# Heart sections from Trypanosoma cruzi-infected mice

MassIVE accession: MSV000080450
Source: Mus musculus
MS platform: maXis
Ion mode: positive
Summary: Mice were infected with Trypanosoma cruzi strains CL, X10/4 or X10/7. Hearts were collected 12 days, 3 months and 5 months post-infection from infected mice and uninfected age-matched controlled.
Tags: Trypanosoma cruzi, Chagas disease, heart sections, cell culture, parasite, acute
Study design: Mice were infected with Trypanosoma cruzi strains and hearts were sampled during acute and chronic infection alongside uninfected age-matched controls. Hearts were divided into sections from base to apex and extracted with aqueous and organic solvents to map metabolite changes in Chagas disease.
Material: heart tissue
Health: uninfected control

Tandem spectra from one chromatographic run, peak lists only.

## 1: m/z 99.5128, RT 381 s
74.9374   132; 76.9930   160; 79.0007   88; 79.9946   59; 88.0033   359; 89.0026   174; 92.9493   84; 93.9572   120; 94.9982   71; 97.0094   1000; 98.0067   240

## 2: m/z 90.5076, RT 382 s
79.0006   292; 79.4985   298; 79.9936   170; 85.5018   287; 88.0032   1000

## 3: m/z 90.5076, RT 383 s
74.9983   1000; 84.9442   674; 87.0578   930; 88.0027   977

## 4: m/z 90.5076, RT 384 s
76.4965   182; 77.9984   210; 85.4998   199; 88.0042   1000; 88.0239   193

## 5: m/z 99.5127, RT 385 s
74.9369   145; 79.9969   116; 82.9269   105; 89.0017   232; 90.9462   54; 92.9460   127; 97.0091   1000; 98.0069   113

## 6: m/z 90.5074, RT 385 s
75.4949   292; 84.5038   285; 85.5030   1000; 87.0064   515

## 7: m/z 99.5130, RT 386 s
74.9374   193; 78.0021   201; 78.9985   229; 79.9973   161; 88.0041   643; 88.9519   157; 90.9490   209; 92.9488   229; 95.9515   137; 96.0113   116; 97.0100   1000

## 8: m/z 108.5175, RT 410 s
78.0005   135; 84.0019   91; 87.0046   1000; 88.0074   226; 90.9454   73; 96.0102   455; 97.9537   88; 98.9486   73; 99.9452   78; 102.9557   49; 105.0160   78; 106.0154   109; 106.9664   99

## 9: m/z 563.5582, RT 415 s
84.0442   85; 114.0371   62; 116.0150   66; 136.0627   1000; 137.0611   123; 164.0951   63; 168.0741   88; 175.0529   66; 177.0335   60; 220.9993   68; 245.0965   80; 246.9829   69; 247.9959   71; 266.9438   63; 268.8945   146; 298.0065   67; 314.0385   80; 347.8529   64; 395.0197   61; 401.9977   72; 410.0202   83; 428.0399   81

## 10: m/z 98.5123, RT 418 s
79.9461   126; 82.9974   109; 84.0024   91; 87.0036   1000; 90.9501   135; 96.0089   769

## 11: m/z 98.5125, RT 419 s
77.9951   152; 86.8696   66; 87.0045   1000; 87.9494   102; 89.9506   78; 90.9493   236; 95.0127   113; 96.0076   424; 96.1337   69; 97.0123   227

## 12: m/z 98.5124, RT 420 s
77.0021   161; 85.0060   187; 87.0052   604; 88.0225   135; 88.9362   117; 90.9465   278; 91.9507   84; 95.0138   135; 96.0098   1000; 96.1006   48; 97.0101   322
